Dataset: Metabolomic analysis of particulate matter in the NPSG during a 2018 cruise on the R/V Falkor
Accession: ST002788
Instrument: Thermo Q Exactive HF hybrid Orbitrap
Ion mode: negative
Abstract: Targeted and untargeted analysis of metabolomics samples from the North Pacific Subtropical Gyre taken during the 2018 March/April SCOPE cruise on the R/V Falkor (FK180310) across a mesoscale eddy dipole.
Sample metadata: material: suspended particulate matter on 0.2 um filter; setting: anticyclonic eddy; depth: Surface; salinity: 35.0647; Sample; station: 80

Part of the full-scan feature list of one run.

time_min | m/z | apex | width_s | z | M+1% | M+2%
6.75 | 125.899 | 1.0e5 | 18 | - | - | -
6.77 | 61.002 | 6.4e5 | 5 | - | - | -
6.77 | 123.901 | 2.6e5 | 47 | - | - | -
6.77 | 215.129 | 9.9e4 | 8 | - | - | -
6.78 | 189.113 | 1.3e5 | 17 | - | - | -
6.78 | 136.012 | 1.2e5 | 10 | - | - | -
6.78 | 198.956 | 9.8e4 | 9 | - | - | -
6.78 | 199.133 | 8.9e4 | 12 | - | - | -
6.80 | 60.979 | 1.3e5 | 17 | - | - | -
6.80 | 96.969 | 1.3e5 | 5 | - | - | -
6.80 | 151.039 | 1.1e5 | 6 | - | - | -
6.80 | 389.182 | 1.0e5 | 8 | - | - | -
6.80 | 238.949 | 9.9e4 | 5 | - | - | -
6.81 | 346.872 | 1.5e5 | 12 | - | - | -
6.81 | 243.087 | 1.3e5 | 31 | - | - | -
6.81 | 299.150 | 1.1e5 | 23 | - | - | -
6.83 | 60.869 | 5.1e5 | 7 | - | - | -
6.83 | 148.051 | 4.5e5 | 6 | - | - | -
6.83 | 120.056 | 4.4e5 | 6 | - | - | -
6.83 | 105.045 | 4.2e5 | 6 | - | - | -
6.83 | 107.024 | 3.1e5 | 5 | - | - | -
6.83 | 206.075 | 1.0e5 | 8 | - | - | -
6.86 | 301.129 | 1.4e5 | 40 | - | - | -
6.88 | 60.974 | 1.5e5 | 24 | - | - | -
6.89 | 60.869 | 5.1e5 | 5 | - | - | -
6.89 | 61.010 | 1.7e5 | 12 | - | - | -
6.89 | 166.956 | 1.3e5 | 13 | - | - | -
6.91 | 329.161 | 1.3e5 | 16 | - | - | -
6.91 | 562.875 | 1.3e5 | 7 | - | - | -
6.91 | 239.140 | 1.1e5 | 10 | - | - | -
6.92 | 114.935 | 6.2e5 | 93 | - | - | -
6.92 | 175.061 | 3.3e5 | 16 | - | - | -
6.92 | 96.969 | 1.4e5 | 20 | - | - | -
6.94 | 235.082 | 1.3e5 | 35 | - | - | -
6.94 | 139.075 | 7.8e4 | 8 | - | - | -
6.94 | 261.135 | 7.8e4 | 5 | - | - | -
6.95 | 82.029 | 6.8e5 | 4 | - | - | -
6.95 | 82.040 | 5.9e5 | 8 | - | - | -
6.95 | 65.997 | 5.8e5 | 6 | - | - | -
6.95 | 65.013 | 5.6e5 | 5 | - | - | -
